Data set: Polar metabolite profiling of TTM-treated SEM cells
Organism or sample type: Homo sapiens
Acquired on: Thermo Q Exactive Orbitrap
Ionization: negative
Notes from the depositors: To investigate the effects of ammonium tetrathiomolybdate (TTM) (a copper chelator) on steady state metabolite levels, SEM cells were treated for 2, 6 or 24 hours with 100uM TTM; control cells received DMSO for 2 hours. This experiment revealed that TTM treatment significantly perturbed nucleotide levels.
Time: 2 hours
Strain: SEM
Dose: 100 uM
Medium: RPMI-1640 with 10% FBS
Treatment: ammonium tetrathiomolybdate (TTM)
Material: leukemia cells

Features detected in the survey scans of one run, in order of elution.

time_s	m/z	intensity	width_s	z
779	268.009	8.7e5	72	-
779	180.030	5.9e5	31	-
779	239.019	4.7e5	190	-
779	137.036	2.3e5	70	-
780	271.009	2.1e6	32	1
780	224.020	4.6e5	74	-
780	211.024	4.4e5	41	-
780	322.041	4.1e5	30	-
780	213.040	3.5e5	34	-
780	262.056	3.3e5	18	-
783	313.997	2.2e5	13	-
783	505.082	2.0e5	64	-
784	306.046	6.0e5	34	-
784	225.999	5.5e5	21	-
785	235.009	3.1e6	19	1
785	85.999	2.4e5	132	-
786	276.036	2.0e6	15	1
787	261.025	2.6e6	43	1
787	232.046	1.6e6	14	-
787	451.073	3.6e5	96	-
789	189.040	6.1e5	43	-
790	347.062	7.7e5	105	-
791	283.009	4.6e5	70	-
791	369.046	2.8e5	101	-
791	397.062	2.4e5	71	-
791	158.993	2.4e5	14	-
792	169.014	6.1e5	76	-
793	143.976	6.9e5	15	-
793	155.000	2.4e5	11	-
795	204.999	1.8e6	14	-
795	187.966	1.7e6	15	-
795	215.019	1.1e6	18	-
795	297.036	2.9e5	15	-
796	132.030	5.6e5	13	-
796	204.015	5.6e5	14	-
796	201.999	4.6e5	15	-
796	267.035	2.6e5	13	-
797	393.067	1.4e6	20	-
798	339.046	5.7e5	31	-
798	314.999	4.4e5	20	-
799	213.004	1.7e6	17	-
799	130.014	2.7e5	17	-
799	218.030	2.5e5	18	-
799	209.976	2.3e5	34	-
799	234.025	2.2e5	21	-
800	315.035	1.7e6	33	-
800	333.046	1.4e6	133	1
800	270.025	9.8e5	37	-
800	228.999	8.6e5	14	-
800	149.009	3.2e5	45	-
800	281.030	3.1e5	57	-
800	388.051	3.0e5	73	-
800	475.072	2.4e5	109	-
802	367.051	7.8e5	45	-
802	174.040	2.1e5	30	-
803	326.051	2.0e5	122	-
804	370.041	7.0e5	28	-
804	394.061	5.6e5	19	-
804	350.036	4.3e5	24	-
804	292.067	2.0e5	19	-
805	181.014	1.6e6	73	-
805	359.025	1.5e6	34	1
805	316.031	1.1e6	27	-
805	415.051	3.8e5	110	-
805	463.072	2.9e5	105	-
806	361.041	1.1e6	86	-
806	403.052	9.7e5	48	-
806	339.035	3.0e5	83	-
808	303.035	2.0e6	82	1
808	174.988	7.1e5	15	-
808	286.020	3.7e5	60	-
808	399.056	3.0e5	106	-
808	376.051	2.7e5	41	-
809	265.019	2.8e6	15	1
809	187.024	2.4e6	21	1
809	331.030	2.4e6	30	-
809	175.024	9.2e5	25	-
809	327.035	8.2e5	95	-
809	407.047	4.1e5	90	-
809	196.025	3.3e5	117	-
809	354.047	2.8e5	80	-
809	296.041	2.4e5	100	-
809	457.061	2.2e5	67	-
809	477.051	2.2e5	28	-
809	473.057	2.1e5	80	-
810	312.036	3.4e5	99	-
811	445.062	4.3e5	60	-
811	400.051	3.7e5	56	-
811	285.036	2.8e5	30	-
813	166.014	1.4e6	20	-
813	199.024	5.3e5	116	-
813	292.031	5.1e5	38	-
813	332.034	2.8e5	25	-
813	364.026	2.3e5	17	-
815	140.983	2.6e6	14	1
815	210.004	2.2e6	18	1
815	467.067	2.3e5	45	-
816	342.044	1.3e6	18	1
816	287.004	1.0e6	15	-
816	343.030	9.0e5	123	-
